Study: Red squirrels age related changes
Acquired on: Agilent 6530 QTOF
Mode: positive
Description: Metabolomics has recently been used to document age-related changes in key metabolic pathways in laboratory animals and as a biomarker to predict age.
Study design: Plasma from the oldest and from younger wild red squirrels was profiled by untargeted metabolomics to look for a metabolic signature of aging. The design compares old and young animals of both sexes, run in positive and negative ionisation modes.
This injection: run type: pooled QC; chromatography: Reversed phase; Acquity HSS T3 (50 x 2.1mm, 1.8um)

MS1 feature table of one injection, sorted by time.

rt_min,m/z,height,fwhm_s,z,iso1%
20.35,415.281,3.1e3,5,1,33
20.35,635.382,2.9e3,4,-,-
20.37,425.231,2.8e3,4,-,-
20.38,261.147,9.0e3,5,1,15
20.38,239.166,6.2e3,5,1,16
20.39,221.155,3.0e3,5,-,-
20.40,279.232,7.5e3,5,1,20
20.40,297.243,6.7e3,5,1,22
20.40,315.254,6.4e3,5,1,23
20.40,955.561,3.3e3,6,-,-
20.40,954.784,2.7e3,5,-,-
20.40,957.452,2.6e3,2,-,-
20.41,950.820,3.4e3,4,-,-
20.41,955.684,2.8e3,6,-,-
20.43,404.265,5.2e3,5,1,26
20.43,369.228,4.3e3,6,1,33
20.43,244.227,4.4e3,5,-,-
20.43,266.209,2.7e3,5,-,-
20.44,295.192,4.2e3,3,-,-
20.46,291.194,5.1e3,7,1,20
20.47,251.199,2.6e3,4,-,-
20.48,343.226,3.4e3,5,-,-
20.49,391.281,2.7e3,4,-,-
20.50,503.334,3.2e3,6,1,38
20.51,413.268,4.1e3,5,1,34
20.51,499.301,2.5e3,5,-,-
20.53,200.199,6.6e3,6,1,14
20.53,263.200,3.1e3,4,-,-
20.53,416.266,6.2e3,5,1,31
20.53,200.202,5.5e3,4,1,16
20.53,96.962,2.8e3,40,-,-
20.53,437.188,2.5e3,6,1,30
20.54,205.195,1.4e4,5,1,19
20.54,303.194,4.5e3,3,-,-
20.54,636.316,3.4e3,5,1,37
20.54,289.181,2.4e3,5,-,-
20.55,251.163,8.0e3,2,1,16
20.56,229.180,2.8e3,5,-,-
20.58,140.990,2.9e3,9,-,-
20.60,373.274,6.6e3,5,1,29
20.60,355.261,3.8e3,5,-,-
20.60,422.325,2.9e3,10,-,-
20.61,356.264,3.1e3,5,-,-
20.62,431.278,1.2e4,5,-,-
20.62,163.076,3.1e3,8,-,-
20.63,365.138,1.4e4,9,1,21
20.63,301.217,8.8e3,5,1,23
20.63,455.335,4.3e3,3,1,27
20.64,989.981,4.9e3,7,-,-
20.64,989.862,3.9e3,6,-,-
20.65,990.105,3.5e3,3,-,-
20.65,142.972,2.5e3,7,-,-
20.66,992.726,3.1e3,6,-,-
20.68,359.221,7.8e3,5,1,24
20.68,319.228,5.3e3,5,1,23
20.68,339.244,3.0e3,5,-,-
20.70,339.194,3.4e3,4,-,-
20.70,415.282,2.6e3,4,-,-
20.71,317.212,5.9e3,5,-,-
20.71,357.278,3.0e3,5,1,31
20.71,355.230,2.7e3,5,-,-
20.71,333.210,2.5e3,7,-,-
20.72,398.328,4.4e3,5,1,35
20.73,300.290,9.9e3,5,1,26
20.75,567.163,9.3e3,5,1,37
20.75,99.970,3.7e3,329,-,-
20.76,545.182,4.0e3,5,1,37
20.77,333.204,2.4e3,5,-,-
20.78,142.969,3.1e3,19,-,-
20.81,279.163,1.2e4,3,1,21
20.81,397.221,6.0e3,4,1,19
20.85,293.209,2.8e3,20,-,-
20.86,211.110,5.3e3,5,-,-
20.87,555.318,3.2e3,4,1,30
20.87,373.228,3.1e3,7,-,-
20.88,446.348,1.4e4,5,1,30
20.88,601.291,4.2e3,3,-,-
20.88,313.144,9.1e3,5,1,22
20.88,91.055,3.0e3,4,-,-
20.89,385.221,4.2e3,5,1,22
20.90,389.230,2.8e3,4,-,-
20.92,850.440,6.3e3,4,-,-
20.92,937.578,5.7e3,9,-,-
20.92,961.109,3.4e3,6,-,-
20.92,938.185,2.5e3,4,-,-
20.93,937.677,4.9e3,8,-,-
20.94,463.271,3.1e3,6,1,39
20.97,149.023,1.4e4,5,-,-
20.97,579.293,1.4e4,4,1,37
20.97,469.293,6.3e3,4,1,29
20.98,447.312,5.7e3,4,1,41
20.99,330.336,2.8e3,5,1,33
21.01,140.992,3.3e3,10,-,-
21.03,315.197,8.2e3,4,1,26
21.03,337.178,7.5e3,4,-,-
21.04,337.233,9.7e3,8,1,24
21.04,323.207,2.6e3,3,-,-
21.07,515.371,7.3e3,5,1,42
21.08,385.222,8.1e3,4,1,23
21.08,501.320,5.0e3,6,1,37
